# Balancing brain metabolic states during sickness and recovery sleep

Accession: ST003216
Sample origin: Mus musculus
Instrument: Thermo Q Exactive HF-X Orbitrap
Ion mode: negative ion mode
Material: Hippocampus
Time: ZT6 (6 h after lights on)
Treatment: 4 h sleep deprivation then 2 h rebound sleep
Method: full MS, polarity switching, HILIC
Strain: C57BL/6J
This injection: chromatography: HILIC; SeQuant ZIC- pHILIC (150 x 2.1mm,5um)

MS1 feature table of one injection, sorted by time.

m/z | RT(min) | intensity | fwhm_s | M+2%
121.0518 | 22.13 | 7.8e5 | 5 | -
163.0622 | 22.13 | 6.4e5 | 5 | -
136.0515 | 22.13 | 6.3e5 | 5 | -
148.0515 | 22.13 | 6.1e5 | 5 | -
145.0519 | 22.13 | 6.0e5 | 6 | -
129.0556 | 22.13 | 4.8e5 | 490 | -
82.0410 | 22.13 | 4.7e5 | 5 | -
134.0359 | 22.13 | 4.1e5 | 5 | -
91.0301 | 22.13 | 4.0e5 | 7 | -
122.0358 | 22.13 | 4.0e5 | 5 | -
120.0566 | 22.13 | 3.6e5 | 5 | -
133.0519 | 22.13 | 3.4e5 | 5 | -
174.0406 | 22.15 | 2.6e6 | 28 | -
96.9695 | 22.17 | 1.8e6 | 22 | -
93.0345 | 22.19 | 4.0e6 | 9 | -
128.0352 | 22.21 | 3.0e6 | 13 | -
87.0451 | 22.32 | 3.6e6 | 9 | -
138.0195 | 22.38 | 3.5e6 | 26 | -
73.0294 | 22.38 | 3.2e6 | 16 | -
106.0409 | 22.38 | 3.2e6 | 10 | -
91.0300 | 22.38 | 3.8e5 | 11 | -
143.1076 | 22.40 | 3.3e6 | 17 | -
109.0406 | 22.40 | 8.9e5 | 15 | -
132.0565 | 22.40 | 5.9e5 | 6 | -
122.0327 | 22.40 | 3.9e5 | 140 | -
136.0515 | 22.40 | 3.3e5 | 14 | -
107.0362 | 22.42 | 1.4e6 | 6 | -
121.0518 | 22.42 | 5.1e5 | 6 | -
163.0623 | 22.42 | 4.1e5 | 7 | -
131.0361 | 22.42 | 3.8e5 | 6 | -
134.0358 | 22.42 | 3.8e5 | 6 | -
148.0515 | 22.42 | 3.6e5 | 6 | -
122.0358 | 22.42 | 3.6e5 | 6 | -
87.0451 | 22.49 | 3.7e6 | 16 | -
73.0294 | 22.49 | 3.2e6 | 3 | -
101.0607 | 22.51 | 4.4e6 | 10 | -
128.0352 | 22.51 | 3.0e6 | 17 | -
255.2328 | 22.51 | 2.8e6 | 18 | -
112.0515 | 22.51 | 1.2e6 | 11 | -
85.0294 | 22.51 | 8.0e5 | 14 | -
174.0406 | 22.53 | 2.7e6 | 16 | -
89.0244 | 22.53 | 1.5e6 | 36 | -
73.0294 | 22.55 | 3.2e6 | 15 | -
143.1076 | 22.59 | 3.3e6 | 8 | -
255.2328 | 22.59 | 2.8e6 | 8 | -
87.0451 | 22.61 | 3.5e6 | 6 | -
84.0090 | 22.61 | 1.1e6 | 68 | -
106.0409 | 22.63 | 3.1e6 | 7 | -
93.0012 | 22.63 | 7.6e5 | 26 | -
93.0345 | 22.64 | 3.9e6 | 6 | -
93.0345 | 22.68 | 3.7e6 | 6 | -
143.1075 | 22.70 | 3.3e6 | 6 | -
73.0294 | 22.70 | 3.3e6 | 5 | -
85.0294 | 22.70 | 8.0e5 | 60 | -
121.0293 | 22.72 | 4.2e6 | 8 | -
151.0399 | 22.72 | 6.8e5 | 94 | -
107.0362 | 22.74 | 5.6e5 | 5 | -
121.0293 | 22.78 | 4.2e6 | 5 | -
128.0352 | 22.78 | 2.9e6 | 9 | -
96.9695 | 22.78 | 1.9e6 | 17 | -
93.0012 | 22.78 | 7.1e5 | 38 | -
87.0450 | 22.80 | 3.6e6 | 16 | -
255.2328 | 22.80 | 2.8e6 | 10 | -
121.0293 | 22.82 | 4.2e6 | 5 | -
138.0195 | 22.82 | 3.5e6 | 22 | -
143.1075 | 22.82 | 3.3e6 | 5 | -
128.0352 | 22.82 | 2.9e6 | 3 | -
112.0515 | 22.82 | 1.2e6 | 25 | -
101.0606 | 22.89 | 4.5e6 | 16 | -
219.1753 | 22.89 | 3.3e6 | 66 | -
143.1076 | 22.89 | 3.3e6 | 11 | -
128.0352 | 22.89 | 2.7e6 | 7 | -
89.0243 | 22.91 | 1.4e6 | 17 | -
87.0451 | 22.95 | 3.3e6 | 5 | -
121.0294 | 22.97 | 4.2e6 | 21 | -
121.0293 | 22.99 | 4.3e6 | 3 | -
106.0409 | 23.01 | 3.7e6 | 10 | -
91.0300 | 23.01 | 4.5e5 | 15 | -
101.0607 | 23.05 | 4.5e6 | 9 | -
152.0352 | 23.05 | 4.8e5 | 96 | -
73.0294 | 23.07 | 3.2e6 | 24 | -
93.0345 | 23.08 | 3.6e6 | 15 | -
78.9590 | 23.18 | 3.5e5 | 11 | -
106.0409 | 23.22 | 3.0e6 | 7 | -
107.0362 | 23.22 | 1.2e6 | 5 | -
132.0565 | 23.22 | 7.0e5 | 5 | -
121.0518 | 23.22 | 5.2e5 | 5 | -
148.0515 | 23.22 | 4.3e5 | 5 | -
163.0621 | 23.22 | 3.7e5 | 6 | -
134.0358 | 23.22 | 3.6e5 | 5 | -
91.0300 | 23.22 | 3.6e5 | 15 | -
82.0410 | 23.22 | 3.4e5 | 7 | -
120.0566 | 23.22 | 3.4e5 | 5 | -
145.0519 | 23.22 | 3.4e5 | 8 | -
166.9935 | 23.24 | 1.2e6 | 46 | -
93.0345 | 23.29 | 3.9e6 | 8 | -
87.0451 | 23.29 | 3.6e6 | 5 | -
255.2328 | 23.31 | 2.9e6 | 44 | -
128.0352 | 23.31 | 2.7e6 | 37 | -
129.0920 | 23.31 | 2.6e6 | 79 | -
174.0406 | 23.31 | 2.4e6 | 32 | -
121.0294 | 23.33 | 4.3e6 | 13 | -
93.0345 | 23.33 | 4.0e6 | 3 | -
138.0195 | 23.33 | 3.5e6 | 14 | -
143.1076 | 23.33 | 3.3e6 | 14 | -
96.9695 | 23.33 | 1.8e6 | 24 | -
78.9590 | 23.39 | 3.5e5 | 38 | -
107.0362 | 23.41 | 4.6e5 | 3 | -
143.1076 | 23.43 | 3.2e6 | 6 | -
101.0607 | 23.45 | 4.2e6 | 11 | -
138.0195 | 23.47 | 3.5e6 | 13 | -
73.0294 | 23.47 | 3.3e6 | 16 | -
112.0515 | 23.47 | 1.1e6 | 14 | -
101.0607 | 23.49 | 4.1e6 | 6 | -
93.0345 | 23.49 | 3.6e6 | 6 | -
87.0451 | 23.49 | 3.5e6 | 6 | -
174.0406 | 23.50 | 2.3e6 | 7 | -
112.9855 | 23.50 | 8.1e5 | 26 | -
121.0293 | 23.52 | 4.4e6 | 5 | -
106.0409 | 23.52 | 3.9e6 | 5 | -
84.0090 | 23.52 | 9.7e5 | 7 | -
132.0565 | 23.52 | 4.1e5 | 5 | -
93.0012 | 23.58 | 6.8e5 | 25 | -
121.0294 | 23.60 | 4.2e6 | 6 | -
84.0090 | 23.60 | 1.0e6 | 7 | -
143.1076 | 23.66 | 3.3e6 | 11 | -
128.0352 | 23.66 | 2.6e6 | 7 | -
87.0450 | 23.68 | 3.8e6 | 6 | -
138.0195 | 23.68 | 3.5e6 | 11 | -
174.0406 | 23.68 | 2.2e6 | 11 | -
93.0345 | 23.71 | 3.7e6 | 13 | -
87.0451 | 23.73 | 3.4e6 | 6 | -
73.0294 | 23.73 | 3.0e6 | 5 | -
115.0763 | 23.77 | 4.7e6 | 5 | -
112.0515 | 23.77 | 1.1e6 | 30 | -
89.0243 | 23.79 | 1.5e6 | 34 | -
107.0362 | 23.81 | 6.3e5 | 8 | -
93.0344 | 23.83 | 3.8e6 | 6 | -
255.2328 | 23.83 | 2.9e6 | 17 | -
85.0294 | 23.83 | 8.5e5 | 13 | -
101.0606 | 23.85 | 4.3e6 | 22 | -
129.0919 | 23.85 | 2.5e6 | 55 | -
121.0294 | 23.87 | 4.0e6 | 11 | -
73.0294 | 23.87 | 3.0e6 | 5 | -
166.9935 | 23.87 | 1.3e6 | 33 | -
128.0352 | 23.89 | 2.6e6 | 14 | -
87.0451 | 23.91 | 3.3e6 | 8 | -
93.0012 | 23.91 | 6.9e5 | 25 | -
85.0294 | 23.92 | 7.8e5 | 5 | -
93.0345 | 23.94 | 3.7e6 | 5 | -
73.0294 | 23.94 | 3.3e6 | 9 | -
219.1752 | 23.94 | 3.1e6 | 13 | -
128.0352 | 23.94 | 2.5e6 | 9 | -
126.0307 | 23.96 | 5.3e5 | 11 | -
123.0215 | 23.96 | 4.1e5 | 13 | -
93.0345 | 24.00 | 3.6e6 | 3 | -
87.0450 | 24.00 | 3.6e6 | 9 | -
174.0406 | 24.00 | 2.2e6 | 9 | -
106.0409 | 24.02 | 4.2e6 | 11 | -
91.0300 | 24.02 | 5.1e5 | 11 | -
93.0344 | 24.04 | 4.0e6 | 5 | -
93.0344 | 24.10 | 3.5e6 | 8 | -
83.0250 | 24.10 | 9.1e5 | 21 | -
128.0351 | 24.12 | 2.5e6 | 5 | -
123.0215 | 24.13 | 3.8e5 | 9 | -
112.0515 | 24.21 | 9.3e5 | 8 | -
174.0406 | 24.23 | 2.1e6 | 19 | -
87.0450 | 24.25 | 3.5e6 | 15 | -
219.1752 | 24.25 | 3.2e6 | 26 | -
73.0294 | 24.25 | 3.1e6 | 9 | -
85.0294 | 24.25 | 7.6e5 | 19 | -
93.0344 | 24.27 | 4.0e6 | 21 | -
132.0566 | 24.31 | 2.7e6 | 5 | -
109.0406 | 24.31 | 2.1e6 | 5 | -
121.0518 | 24.31 | 1.8e6 | 5 | -
145.0519 | 24.31 | 1.4e6 | 6 | -
163.0623 | 24.31 | 1.4e6 | 5 | -
148.0515 | 24.31 | 1.2e6 | 5 | -
133.0519 | 24.31 | 1.2e6 | 5 | -
134.0359 | 24.31 | 1.1e6 | 5 | -
136.0515 | 24.31 | 9.7e5 | 5 | -
171.0669 | 24.31 | 9.7e5 | 5 | -
120.0566 | 24.31 | 8.4e5 | 5 | -
122.0358 | 24.31 | 8.3e5 | 5 | -
159.0675 | 24.31 | 7.8e5 | 8 | -
118.0410 | 24.31 | 7.7e5 | 5 | -
147.0675 | 24.31 | 7.7e5 | 6 | -
91.0300 | 24.31 | 7.7e5 | 7 | -
175.0624 | 24.31 | 7.5e5 | 6 | -
131.0362 | 24.31 | 7.5e5 | 6 | -
150.0671 | 24.31 | 7.2e5 | 5 | -
157.0519 | 24.31 | 7.1e5 | 7 | -
177.0780 | 24.31 | 6.8e5 | 6 | -
162.0672 | 24.31 | 5.7e5 | 6 | -
186.0784 | 24.31 | 5.0e5 | 7 | -
124.0515 | 24.31 | 5.0e5 | 5 | -
189.0781 | 24.31 | 5.0e5 | 8 | -
135.0675 | 24.31 | 5.0e5 | 7 | -
108.0202 | 24.31 | 4.9e5 | 6 | -
105.0457 | 24.31 | 4.7e5 | 5 | -
149.0467 | 24.31 | 4.4e5 | 7 | -
146.0722 | 24.31 | 4.3e5 | 6 | -
82.0410 | 24.31 | 4.3e5 | 7 | -
172.0628 | 24.31 | 4.2e5 | 8 | -
138.0671 | 24.31 | 3.6e5 | 5 | -
134.0722 | 24.31 | 3.4e5 | 6 | -
121.0294 | 24.34 | 4.0e6 | 6 | -
93.0345 | 24.34 | 3.8e6 | 8 | -
87.0450 | 24.34 | 3.5e6 | 10 | -
128.0352 | 24.34 | 2.6e6 | 15 | -
112.0515 | 24.34 | 8.6e5 | 5 | -
169.0981 | 24.34 | 7.8e5 | 179 | -
93.0012 | 24.34 | 6.7e5 | 17 | -
152.0351 | 24.34 | 4.9e5 | 108 | -
83.0250 | 24.36 | 6.7e5 | 33 | -
171.1389 | 24.38 | 1.5e6 | 11 | -
85.0294 | 24.38 | 7.8e5 | 9 | -
87.0450 | 24.40 | 3.5e6 | 8 | -
73.0294 | 24.40 | 3.1e6 | 10 | -
89.0243 | 24.44 | 1.6e6 | 34 | -
121.0293 | 24.46 | 4.0e6 | 6 | -
128.0351 | 24.46 | 2.4e6 | 7 | -
174.0406 | 24.46 | 2.2e6 | 7 | -
112.0515 | 24.46 | 9.9e5 | 9 | -
123.0215 | 24.46 | 4.1e5 | 9 | -
279.2326 | 24.52 | 3.5e6 | 5 | -
281.2483 | 24.52 | 2.4e6 | 5 | -
121.0293 | 24.54 | 3.8e6 | 6 | -
171.1389 | 24.55 | 1.5e6 | 10 | -
128.0352 | 24.57 | 2.5e6 | 10 | -
112.0515 | 24.57 | 9.4e5 | 17 | -
115.0764 | 24.59 | 4.5e6 | 8 | -
219.1752 | 24.59 | 3.1e6 | 10 | -
129.0919 | 24.59 | 2.4e6 | 11 | -
89.0243 | 24.59 | 1.5e6 | 46 | -
93.0012 | 24.59 | 6.8e5 | 10 | -
107.0362 | 24.61 | 1.7e6 | 5 | -
132.0565 | 24.61 | 7.9e5 | 5 | -
121.0518 | 24.61 | 6.9e5 | 5 | -
145.0518 | 24.61 | 4.8e5 | 6 | -
148.0515 | 24.61 | 4.4e5 | 5 | -
136.0514 | 24.61 | 3.8e5 | 8 | -
133.0518 | 24.61 | 3.7e5 | 5 | -
122.0358 | 24.61 | 3.3e5 | 5 | -
73.0294 | 24.65 | 3.0e6 | 10 | -
123.0215 | 24.65 | 4.3e5 | 9 | -
121.0293 | 24.73 | 4.1e6 | 10 | -
87.0450 | 24.73 | 3.6e6 | 16 | -
128.0351 | 24.73 | 2.6e6 | 5 | -
174.0406 | 24.73 | 2.2e6 | 15 | -
171.1389 | 24.73 | 1.5e6 | 16 | -
199.1701 | 24.73 | 9.1e5 | 27 | -
169.0980 | 24.73 | 8.3e5 | 13 | -
93.0012 | 24.73 | 7.0e5 | 11 | -
128.0351 | 24.82 | 2.4e6 | 6 | -
123.0215 | 24.82 | 4.4e5 | 9 | -
174.0406 | 24.84 | 2.2e6 | 17 | -
73.0294 | 24.86 | 3.0e6 | 15 | -
121.0293 | 24.88 | 4.0e6 | 8 | -
87.0450 | 24.88 | 3.5e6 | 13 | -
128.0351 | 24.88 | 2.4e6 | 13 | -
115.0399 | 24.90 | 8.6e5 | 16 | -
101.0243 | 24.90 | 5.7e5 | 142 | -
106.0409 | 24.92 | 4.3e6 | 6 | -
91.0300 | 24.92 | 5.7e5 | 7 | -
82.0410 | 24.92 | 3.7e5 | 7 | -
107.0361 | 24.94 | 1.1e6 | 3 | -
132.0565 | 24.94 | 5.8e5 | 6 | -
121.0517 | 24.94 | 5.3e5 | 5 | -
163.0622 | 24.94 | 4.1e5 | 6 | -
148.0515 | 24.94 | 3.5e5 | 6 | -
145.0518 | 24.94 | 3.4e5 | 5 | -
171.1389 | 24.99 | 1.4e6 | 7 | -
123.0214 | 25.05 | 4.8e5 | 10 | -
121.0293 | 25.09 | 4.1e6 | 14 | -
93.0344 | 25.09 | 3.8e6 | 48 | -
106.0409 | 25.09 | 3.6e6 | 5 | -
73.0294 | 25.09 | 2.9e6 | 21 | -
174.0406 | 25.09 | 2.1e6 | 7 | -
82.0410 | 25.09 | 3.8e5 | 7 | -
101.0606 | 25.11 | 4.3e6 | 46 | -
87.0450 | 25.11 | 3.6e6 | 14 | -
128.0351 | 25.11 | 2.3e6 | 7 | -
171.1389 | 25.11 | 1.5e6 | 11 | -
107.0362 | 25.13 | 5.3e5 | 7 | -
123.0215 | 25.17 | 4.6e5 | 30 | -
93.0012 | 25.18 | 6.4e5 | 10 | -
87.0451 | 25.22 | 3.2e6 | 8 | -
106.0409 | 25.24 | 2.0e6 | 5 | -
128.0351 | 25.28 | 2.4e6 | 11 | -
174.0406 | 25.28 | 2.1e6 | 9 | -
107.0361 | 25.32 | 8.3e5 | 5 | -
91.0300 | 25.32 | 7.1e5 | 5 | -
93.0012 | 25.32 | 7.0e5 | 35 | -
132.0565 | 25.32 | 6.1e5 | 5 | -
120.0565 | 25.32 | 4.3e5 | 5 | -
145.0517 | 25.32 | 4.3e5 | 6 | -
148.0515 | 25.32 | 3.4e5 | 5 | -
121.0293 | 25.36 | 4.0e6 | 8 | -
101.0606 | 25.41 | 4.2e6 | 10 | -
171.1389 | 25.41 | 1.4e6 | 24 | -
107.0362 | 25.43 | 3.8e6 | 5 | -
132.0565 | 25.43 | 1.7e6 | 5 | -
109.0406 | 25.43 | 1.7e6 | 5 | -
121.0518 | 25.43 | 1.7e6 | 5 | -
163.0624 | 25.43 | 1.2e6 | 8 | -
145.0518 | 25.43 | 1.1e6 | 5 | -
148.0515 | 25.43 | 1.1e6 | 5 | -
136.0514 | 25.43 | 1.1e6 | 5 | -
112.0515 | 25.43 | 9.0e5 | 16 | -
134.0358 | 25.43 | 8.6e5 | 5 | -
82.0410 | 25.43 | 8.4e5 | 5 | -
122.0358 | 25.43 | 8.1e5 | 5 | -
126.0307 | 25.43 | 6.3e5 | 109 | -
175.0623 | 25.43 | 6.1e5 | 6 | -
133.0518 | 25.43 | 6.1e5 | 5 | -
150.0671 | 25.43 | 5.9e5 | 5 | -
177.0780 | 25.43 | 5.5e5 | 5 | -
108.0202 | 25.43 | 5.5e5 | 7 | -
124.0514 | 25.43 | 5.4e5 | 5 | -
159.0675 | 25.43 | 5.1e5 | 6 | -
131.0361 | 25.43 | 5.0e5 | 5 | -
135.0675 | 25.43 | 5.0e5 | 5 | -
120.0566 | 25.43 | 4.9e5 | 5 | -
147.0675 | 25.43 | 4.5e5 | 5 | -
118.0409 | 25.43 | 4.4e5 | 5 | -
138.0671 | 25.43 | 4.3e5 | 5 | -
162.0671 | 25.43 | 3.9e5 | 5 | -
110.0358 | 25.43 | 3.7e5 | 6 | -
189.0779 | 25.43 | 3.5e5 | 9 | -
95.0249 | 25.43 | 3.5e5 | 5 | -
128.0352 | 25.45 | 2.4e6 | 7 | -
174.0406 | 25.45 | 1.9e6 | 10 | -
91.0300 | 25.45 | 6.1e5 | 6 | -
101.0606 | 25.55 | 4.0e6 | 10 | -
85.0294 | 25.59 | 7.8e5 | 94 | -
106.0409 | 25.62 | 3.9e6 | 5 | -
91.0220 | 25.68 | 4.7e6 | 26 | -
73.0294 | 25.68 | 2.9e6 | 18 | -
174.0406 | 25.68 | 2.0e6 | 13 | -
169.0980 | 25.68 | 8.2e5 | 46 | -
123.0215 | 25.68 | 4.3e5 | 9 | -
171.1388 | 25.70 | 1.4e6 | 5 | -
112.0515 | 25.72 | 7.9e5 | 7 | -
95.9800 | 25.72 | 4.3e5 | 80 | -
73.0294 | 25.76 | 2.8e6 | 6 | -
171.1388 | 25.78 | 1.4e6 | 5 | -
93.0344 | 25.80 | 3.5e6 | 6 | -
107.0362 | 25.83 | 3.4e6 | 3 | -
73.0294 | 25.83 | 2.8e6 | 10 | -
128.0351 | 25.83 | 2.4e6 | 23 | -
132.0565 | 25.83 | 1.7e6 | 3 | -
121.0518 | 25.83 | 1.4e6 | 3 | -
163.0623 | 25.83 | 9.8e5 | 5 | -
145.0518 | 25.83 | 8.3e5 | 6 | -
148.0515 | 25.83 | 7.7e5 | 3 | -
134.0358 | 25.83 | 7.0e5 | 3 | -
136.0514 | 25.83 | 6.3e5 | 5 | -
133.0518 | 25.83 | 6.3e5 | 3 | -
122.0358 | 25.83 | 5.7e5 | 3 | -
91.0300 | 25.83 | 5.5e5 | 5 | -
159.0676 | 25.83 | 5.3e5 | 8 | -
171.0676 | 25.83 | 5.2e5 | 11 | -
120.0565 | 25.83 | 5.1e5 | 6 | -
177.0780 | 25.83 | 5.1e5 | 5 | -
175.0623 | 25.83 | 5.0e5 | 6 | -
150.0671 | 25.83 | 4.9e5 | 3 | -
118.0409 | 25.83 | 4.8e5 | 5 | -
147.0675 | 25.83 | 4.7e5 | 5 | -
131.0361 | 25.83 | 4.5e5 | 6 | -
124.0514 | 25.83 | 4.4e5 | 6 | -
135.0675 | 25.83 | 4.2e5 | 6 | -
157.0519 | 25.83 | 4.0e5 | 6 | -
162.0671 | 25.83 | 3.4e5 | 6 | -
93.0344 | 25.85 | 3.8e6 | 9 | -
87.0450 | 25.85 | 3.7e6 | 8 | -
